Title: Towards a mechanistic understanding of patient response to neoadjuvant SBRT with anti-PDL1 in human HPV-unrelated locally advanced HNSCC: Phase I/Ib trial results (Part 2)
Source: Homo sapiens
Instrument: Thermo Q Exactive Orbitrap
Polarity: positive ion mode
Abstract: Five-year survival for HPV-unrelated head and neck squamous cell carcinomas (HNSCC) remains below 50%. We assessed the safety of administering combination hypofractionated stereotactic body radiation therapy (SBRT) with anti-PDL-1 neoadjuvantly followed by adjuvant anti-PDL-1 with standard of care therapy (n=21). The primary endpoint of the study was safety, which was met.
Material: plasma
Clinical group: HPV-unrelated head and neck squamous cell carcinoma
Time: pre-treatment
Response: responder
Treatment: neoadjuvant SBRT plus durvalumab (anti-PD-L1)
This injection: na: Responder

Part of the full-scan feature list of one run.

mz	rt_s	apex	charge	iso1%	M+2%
242.034	69	8.2e4	-	-	-
205.045	69	3.5e4	-	-	-
181.122	69	2.7e4	-	-	-
174.953	70	8.3e4	-	-	-
219.976	70	4.0e4	-	-	-
208.039	70	3.2e4	-	-	-
229.011	70	2.9e4	-	-	-
97.040	70	2.6e4	-	-	-
160.097	70	2.5e4	-	-	-
204.123	70	2.5e4	-	-	-
185.128	70	2.5e4	-	-	-
324.945	70	2.4e4	-	-	-
124.039	70	2.4e4	-	-	-
167.013	70	3.2e5	-	-	-
151.035	70	1.8e5	-	-	-
151.075	70	2.8e4	-	-	-
97.065	70	2.2e4	-	-	-
85.028	70	1.9e4	-	-	-
201.008	70	2.0e5	-	-	-
155.003	71	2.1e4	-	-	-
266.123	72	1.2e5	-	-	-
127.074	72	3.8e4	-	-	-
138.480	72	3.6e4	-	-	-
354.041	72	2.1e4	-	-	-
252.071	73	4.0e5	1	8	-
117.959	73	2.3e5	-	-	-
120.024	73	2.3e5	-	-	-
223.080	73	5.4e4	-	-	-
222.081	73	5.3e4	-	-	-
155.974	73	5.0e4	-	-	-
266.086	73	4.9e4	-	-	-
251.074	73	4.5e4	-	-	-
250.075	73	4.5e4	-	-	-
180.034	73	4.3e4	-	-	-
198.017	73	3.6e4	-	-	-
329.006	73	2.8e4	-	-	-
184.026	73	2.7e4	-	-	-
235.169	73	2.5e4	-	-	-
156.997	73	2.4e4	-	-	-
674.835	73	2.2e4	-	-	-
346.009	73	4.0e5	-	-	-
102.013	73	9.9e4	-	-	-
99.959	73	9.9e4	-	-	-
140.951	73	8.4e4	-	-	-
151.941	73	8.4e4	-	-	-
334.911	73	5.1e4	-	-	-
371.020	73	4.1e4	-	-	-
181.033	73	3.8e4	-	-	-
101.011	73	3.6e4	-	-	-
102.536	73	3.4e4	-	-	-
127.039	73	3.0e4	-	-	-
264.964	73	2.5e4	-	-	-
126.091	73	2.4e4	-	-	-
143.997	73	9.0e4	-	-	-
224.988	73	3.1e4	-	-	-
183.029	73	2.8e4	-	-	-
209.154	73	2.1e4	-	-	-
137.079	73	2.0e4	-	-	-
99.014	74	5.9e4	-	-	-
301.141	74	3.4e4	-	-	-
116.082	74	2.5e4	-	-	-
124.978	74	2.4e4	-	-	-
187.008	74	2.3e4	-	-	-
110.009	74	2.3e4	-	-	-
171.034	75	1.1e5	-	-	-
199.029	75	1.1e5	-	-	-
101.509	75	8.7e4	-	-	-
133.930	75	8.0e4	-	-	-
155.994	75	5.5e4	-	-	-
199.001	75	4.1e4	-	-	-
298.895	75	3.2e4	-	-	-
85.028	75	2.6e4	-	-	-
126.055	75	2.5e4	-	-	-
112.520	75	9.8e4	-	-	-
127.075	75	4.4e4	-	-	-
168.123	75	2.7e4	-	-	-
113.107	75	2.6e4	-	-	-
118.050	76	3.5e4	-	-	-
208.191	76	3.4e4	-	-	-
172.018	76	3.3e4	-	-	-
114.965	76	2.9e4	-	-	-
159.084	76	2.7e4	-	-	-
229.011	76	2.5e4	-	-	-
94.065	76	2.4e4	-	-	-
172.956	77	4.0e5	-	-	-
130.008	77	3.1e5	-	-	-
177.952	77	2.7e5	-	-	-
176.953	77	2.3e5	-	-	-
110.522	77	7.3e4	-	-	-
131.930	77	6.3e4	-	-	-
194.096	77	6.0e4	-	-	-
128.118	77	5.4e4	-	-	-
125.530	77	3.7e4	-	-	-
127.087	77	3.6e4	-	-	-
342.015	77	2.8e4	-	-	-
187.931	77	2.5e4	-	-	-
75.935	77	2.3e4	-	-	-
70.029	77	4.9e4	-	-	-
138.980	77	2.9e4	-	-	-
193.989	77	2.8e4	-	-	-
99.055	78	7.6e4	-	-	-
381.986	78	7.3e4	-	-	-
101.011	78	3.6e4	-	-	-
227.200	78	2.6e4	-	-	-
250.941	78	2.6e4	-	-	-
200.972	78	3.6e5	-	-	-
152.939	78	1.2e5	-	-	-
213.983	78	9.8e4	-	-	-
122.547	78	9.1e4	-	-	-
188.978	78	8.5e4	-	-	-
132.035	78	5.1e4	-	-	-
154.936	78	4.4e4	-	-	-
333.914	78	3.1e4	-	-	-
151.075	78	2.8e4	-	-	-
297.897	78	2.5e4	-	-	-
195.138	78	2.5e4	-	-	-
157.122	78	2.3e4	-	-	-
126.103	78	1.1e5	-	-	-
119.081	78	7.7e4	-	-	-
140.082	78	4.1e4	-	-	-
163.075	78	3.9e4	-	-	-
211.136	78	3.6e4	-	-	-
86.084	78	3.4e4	-	-	-
116.082	78	3.3e4	-	-	-
153.936	78	3.0e4	-	-	-
181.122	78	2.2e4	-	-	-
99.014	79	6.3e4	-	-	-
127.972	79	4.3e4	-	-	-
158.972	79	3.9e4	-	-	-
182.022	79	3.4e4	-	-	-
185.153	79	2.0e4	-	-	-
103.087	80	5.7e4	-	-	-
183.989	80	5.4e4	-	-	-
100.087	80	5.2e4	-	-	-
111.968	80	4.9e4	-	-	-
111.055	80	4.2e4	-	-	-
141.959	80	4.6e5	-	-	-
131.082	80	1.6e5	-	-	-
98.071	80	8.6e4	-	-	-
145.954	80	7.3e4	-	-	-
149.940	80	6.7e4	-	-	-
153.949	80	5.9e4	-	-	-
111.092	80	5.7e4	-	-	-
129.066	80	4.8e4	-	-	-
102.066	80	4.1e4	-	-	-
152.003	80	3.1e4	-	-	-
201.976	80	3.1e4	-	-	-
200.996	80	3.0e4	-	-	-
153.002	80	2.5e4	-	-	-
199.988	80	4.6e5	-	-	-
190.979	80	3.2e5	-	-	-
192.976	80	1.6e5	-	-	-
113.071	80	1.3e5	-	-	-
148.977	80	1.2e5	-	-	-
133.975	80	1.1e5	-	-	-
141.979	80	1.1e5	-	-	-
176.013	80	1.1e5	-	-	-
125.972	80	9.2e4	-	-	-
156.981	80	3.8e4	-	-	-
144.043	80	3.0e4	-	-	-
127.039	80	2.9e4	-	-	-
114.966	80	2.8e4	-	-	-
121.971	80	2.5e4	-	-	-
117.066	81	5.0e4	-	-	-
72.044	81	3.9e4	-	-	-
235.169	81	2.4e4	-	-	-
75.055	81	2.3e5	-	-	-
101.012	81	3.0e4	-	-	-
112.076	81	1.9e4	-	-	-
108.517	81	2.1e5	-	-	-
176.972	81	1.2e5	-	-	-
116.966	81	6.3e4	-	-	-
137.987	82	2.9e5	-	-	-
190.993	82	2.7e5	-	-	-
167.977	82	1.7e5	-	-	-
161.970	82	1.7e5	-	-	-
163.965	82	6.4e4	-	-	-
167.963	82	5.3e4	-	-	-
171.959	82	4.8e4	-	-	-
161.003	82	4.1e4	-	-	-
162.998	82	3.6e5	-	-	-
116.972	82	2.1e5	-	-	-
143.959	82	1.8e5	-	-	-
149.953	82	1.6e5	-	-	-
99.044	82	9.9e4	-	-	-
118.967	82	9.7e4	-	-	-
140.962	82	5.1e4	-	-	-
127.075	82	4.5e4	-	-	-
108.067	82	2.6e4	-	-	-
194.975	82	1.0e5	-	-	-
151.950	82	8.0e4	-	-	-
155.991	82	2.9e4	-	-	-
185.153	82	2.5e4	-	-	-
193.977	82	2.5e4	-	-	-
180.950	83	5.7e4	-	-	-
162.002	83	3.5e4	-	-	-
96.515	83	3.3e4	-	-	-
136.062	83	5.0e4	-	-	-
95.044	83	2.4e4	-	-	-
171.993	84	3.5e5	-	-	-
